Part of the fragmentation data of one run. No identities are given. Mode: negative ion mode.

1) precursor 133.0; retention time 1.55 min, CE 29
Low [≤ 5 %] | 114.8
High [> 20 %] | 132.9

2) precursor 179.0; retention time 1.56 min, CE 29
Mid [5–20 %] | 118.9; 134.1; 143.0; 160.7
High [> 20 %] | 133.0; 134.7

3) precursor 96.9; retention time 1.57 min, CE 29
Low [≤ 5 %] | 52.7
High [> 20 %] | 96.7

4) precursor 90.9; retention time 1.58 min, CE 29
Mid [5–20 %] | 90.0
High [> 20 %] | 90.7

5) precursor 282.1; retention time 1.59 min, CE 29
Low [≤ 5 %] | 132.7
Mid [5–20 %] | 151.0
High [> 20 %] | 149.9

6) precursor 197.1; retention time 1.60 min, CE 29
Low [≤ 5 %] | 151.9
High [> 20 %] | 61.7

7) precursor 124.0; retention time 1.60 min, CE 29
Mid [5–20 %] | 123.9
High [> 20 %] | 61.6; 79.1; 79.8

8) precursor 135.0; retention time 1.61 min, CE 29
Mid [5–20 %] | 134.9
High [> 20 %] | 133.9

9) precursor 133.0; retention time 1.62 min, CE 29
Low [≤ 5 %] | 114.9
High [> 20 %] | 133.0

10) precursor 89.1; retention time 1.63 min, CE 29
Low [≤ 5 %] | 59.0
High [> 20 %] | 88.8

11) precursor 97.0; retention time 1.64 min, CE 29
Low [≤ 5 %] | 52.7
High [> 20 %] | 96.7

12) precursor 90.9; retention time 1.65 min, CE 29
Low [≤ 5 %] | 60.0; 77.0; 89.1
High [> 20 %] | 90.6

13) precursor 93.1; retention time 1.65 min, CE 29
Low [≤ 5 %] | 62.0; 73.9; 90.0
High [> 20 %] | 92.7

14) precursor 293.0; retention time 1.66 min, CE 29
Low [≤ 5 %] | 100.9; 118.7; 248.7
Mid [5–20 %] | 112.9; 132.0; 173.0
High [> 20 %] | 130.8

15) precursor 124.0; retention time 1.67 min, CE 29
Mid [5–20 %] | 123.9
High [> 20 %] | 61.7; 79.7

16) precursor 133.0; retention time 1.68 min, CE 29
Low [≤ 5 %] | 114.9
High [> 20 %] | 132.9

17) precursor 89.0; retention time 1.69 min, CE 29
Low [≤ 5 %] | 70.9
High [> 20 %] | 88.7

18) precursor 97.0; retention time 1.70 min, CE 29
Low [≤ 5 %] | 52.7
High [> 20 %] | 96.7

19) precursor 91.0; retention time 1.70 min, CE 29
Low [≤ 5 %] | 60.0
High [> 20 %] | 90.7

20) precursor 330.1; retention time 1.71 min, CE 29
Mid [5–20 %] | 313.1
High [> 20 %] | 312.1

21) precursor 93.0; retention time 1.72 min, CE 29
Low [≤ 5 %] | 73.9
High [> 20 %] | 92.7

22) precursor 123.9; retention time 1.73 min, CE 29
Mid [5–20 %] | 79.1; 123.9
High [> 20 %] | 61.8; 79.8

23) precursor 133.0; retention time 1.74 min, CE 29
Low [≤ 5 %] | 114.8
High [> 20 %] | 133.0

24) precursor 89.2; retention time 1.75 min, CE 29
High [> 20 %] | 75.9

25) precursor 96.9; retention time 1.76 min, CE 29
Low [≤ 5 %] | 52.8
High [> 20 %] | 96.7

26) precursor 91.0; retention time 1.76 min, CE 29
Low [≤ 5 %] | 77.0
High [> 20 %] | 90.7

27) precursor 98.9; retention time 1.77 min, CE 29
Mid [5–20 %] | 54.7
High [> 20 %] | 98.7

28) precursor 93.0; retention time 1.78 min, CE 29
Low [≤ 5 %] | 73.0
High [> 20 %] | 92.7

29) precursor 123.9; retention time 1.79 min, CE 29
Mid [5–20 %] | 78.5; 123.9
High [> 20 %] | 61.8; 79.6

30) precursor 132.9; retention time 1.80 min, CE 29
Low [≤ 5 %] | 114.9
High [> 20 %] | 132.9

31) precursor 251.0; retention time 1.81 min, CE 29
Low [≤ 5 %] | 142.9
Mid [5–20 %] | 100.9; 112.9; 158.8
High [> 20 %] | 160.8

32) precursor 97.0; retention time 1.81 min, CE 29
Low [≤ 5 %] | 52.7
High [> 20 %] | 96.6

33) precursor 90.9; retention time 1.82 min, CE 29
Low [≤ 5 %] | 75.9; 76.9
High [> 20 %] | 90.7

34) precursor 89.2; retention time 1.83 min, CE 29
Low [≤ 5 %] | 58.9
High [> 20 %] | 88.8

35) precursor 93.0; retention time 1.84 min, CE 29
Low [≤ 5 %] | 58.9; 71.9
High [> 20 %] | 92.8

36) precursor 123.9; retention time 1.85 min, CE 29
Low [≤ 5 %] | 104.9
Mid [5–20 %] | 123.9
High [> 20 %] | 61.7; 79.6

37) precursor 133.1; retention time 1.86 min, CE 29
Low [≤ 5 %] | 114.8
High [> 20 %] | 132.9

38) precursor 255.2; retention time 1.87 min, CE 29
Low [≤ 5 %] | 108.7; 131.0; 149.1; 154.2; 166.9; 171.0; 173.1; 198.8; 209.8; 210.5; 228.8; 233.8; 245.4
Mid [5–20 %] | 168.5; 194.0; 211.2; 222.9; 225.4; 233.2; 238.2; 239.3; 241.0; 248.6
High [> 20 %] | 232.1; 237.0; 255.3

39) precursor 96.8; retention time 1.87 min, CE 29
Low [≤ 5 %] | 52.8
High [> 20 %] | 96.7

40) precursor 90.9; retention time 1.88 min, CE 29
Low [≤ 5 %] | 89.8
High [> 20 %] | 90.8

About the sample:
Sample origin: Nicotiana tabacum
Strain: White Burley
Material: leaf
Method: LC-MS negative ion mode, Thermo LTQ
Title: M-CMV infected Nicotiana tabacum
Accession: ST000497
